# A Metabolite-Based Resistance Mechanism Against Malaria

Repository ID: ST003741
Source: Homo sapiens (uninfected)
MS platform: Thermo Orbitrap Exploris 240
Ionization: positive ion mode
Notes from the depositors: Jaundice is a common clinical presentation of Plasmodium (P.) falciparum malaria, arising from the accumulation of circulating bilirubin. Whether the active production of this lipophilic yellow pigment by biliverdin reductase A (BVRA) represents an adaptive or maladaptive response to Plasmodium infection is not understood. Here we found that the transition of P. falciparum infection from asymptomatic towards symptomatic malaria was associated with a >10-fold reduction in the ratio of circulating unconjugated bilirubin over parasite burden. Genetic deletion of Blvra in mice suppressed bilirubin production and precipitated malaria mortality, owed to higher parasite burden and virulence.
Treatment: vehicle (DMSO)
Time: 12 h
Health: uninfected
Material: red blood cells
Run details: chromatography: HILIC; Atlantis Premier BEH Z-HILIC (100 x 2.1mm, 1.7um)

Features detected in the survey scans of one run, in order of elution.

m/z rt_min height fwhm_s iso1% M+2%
84.0806 3.37 1.9e5 7 - -
81.0446 3.37 1.2e5 6 - -
113.0708 3.37 7.3e4 9 - -
99.0551 3.37 6.1e4 9 - -
115.0694 3.41 8.5e4 19 - -
61.0840 3.41 6.0e4 15 - -
111.0915 3.42 2.0e5 7 - -
132.1017 3.42 1.7e5 9 - -
102.1275 3.42 1.3e5 7 - -
194.1173 3.44 1.2e5 4 - -
130.1588 3.47 2.3e5 32 - -
148.1138 3.48 2.6e5 4 - -
708.5104 3.50 5.3e4 28 - -
84.0806 3.53 1.8e5 21 - -
224.1641 3.53 5.5e4 20 - -
160.1330 3.54 4.9e4 25 - -
185.9831 3.56 2.0e5 77 - -
195.1224 3.59 2.3e5 10 - -
284.2063 3.64 1.1e5 31 15 -
279.1336 3.64 6.1e4 23 - -
90.0548 3.65 1.5e5 17 - -
104.1209 3.65 9.2e4 6 - -
148.1137 3.67 3.6e5 12 8 -
104.1109 3.67 1.8e5 15 - -
104.1127 3.67 1.7e5 6 - -
147.1174 3.67 1.0e5 27 - -
105.1037 3.70 3.4e5 17 - -
207.2064 3.70 7.4e4 12 - -
148.1137 3.76 3.7e5 6 - -
195.1224 3.76 1.8e5 5 - -
243.1829 3.76 6.1e4 12 18 -
276.1009 3.76 6.0e4 21 - -
76.0393 3.77 2.4e5 6 - -
104.1100 3.79 2.6e5 12 - -
171.1489 3.79 2.2e5 7 - -
85.0758 3.81 3.7e5 4 - -
261.1305 3.81 5.9e4 20 - -
83.0602 3.84 4.0e5 27 - -
101.0707 3.84 3.7e5 21 - -
148.1137 3.84 3.7e5 7 - -
128.1179 3.84 3.3e5 7 - -
131.0812 3.84 3.2e5 4 - -
81.0445 3.84 2.4e5 4 - -
87.0915 3.84 2.4e5 4 - -
110.0710 3.84 2.0e5 4 - -
61.0476 3.84 1.9e5 61 - -
84.0806 3.84 1.8e5 18 7 84
126.1023 3.84 1.7e5 7 - -
97.0758 3.84 1.4e5 67 - -
113.0706 3.84 1.4e5 5 - -
129.0656 3.84 1.3e5 4 - -
140.0816 3.84 1.2e5 4 - -
99.0551 3.84 1.2e5 5 - -
103.0866 3.84 9.0e4 5 - -
87.0551 3.84 6.9e4 4 - -
122.0710 3.84 6.5e4 4 - -
112.0867 3.84 6.3e4 5 - -
130.0973 3.84 5.9e4 22 - -
156.0765 3.84 5.5e4 10 - -
179.0925 3.84 5.1e4 5 - -
194.1172 3.85 8.3e4 7 - -
184.9852 3.87 2.2e5 51 7 -
237.0463 3.87 9.2e4 18 15 -
98.0711 3.90 2.9e5 4 - -
131.0813 3.90 1.7e5 4 - -
90.0547 3.90 1.5e5 57 - -
87.0915 3.90 1.4e5 4 - -
124.0867 3.90 1.3e5 4 - -
81.0445 3.90 7.7e4 5 - -
86.0792 3.90 6.1e4 4 - -
148.1137 3.93 2.5e5 5 - -
194.1172 3.93 1.4e5 9 - -
214.1435 3.93 1.0e5 15 - -
198.1485 3.93 6.2e4 30 - -
708.5104 3.93 4.9e4 51 44 -
76.0391 3.96 2.8e5 19 - -
132.1017 3.99 1.9e5 52 - -
130.1588 4.04 2.3e5 23 - -
281.1492 4.04 7.2e4 24 16 -
292.0957 4.04 5.6e4 18 - -
98.0711 4.05 3.4e5 4 - -
83.0602 4.05 3.1e5 60 7 -
124.0867 4.05 2.4e5 4 - -
131.0813 4.05 1.3e5 6 - -
81.0445 4.05 9.7e4 4 - -
113.0707 4.05 7.2e4 4 - -
160.1281 4.05 6.1e4 5 - -
128.1180 4.07 2.2e5 5 - -
87.0915 4.07 1.9e5 4 - -
126.1024 4.07 9.0e4 5 - -
171.1489 4.11 2.5e5 18 - -
118.0860 4.13 2.0e5 26 - -
137.0456 4.14 2.6e5 12 - -
144.9819 4.14 1.2e5 77 - -
194.1172 4.17 1.4e5 6 - -
206.1206 4.17 1.1e5 20 - -
393.3385 4.17 8.0e4 17 - -
174.1485 4.17 6.9e4 24 - -
273.1383 4.19 1.2e5 51 - -
160.1373 4.19 1.1e5 21 - -
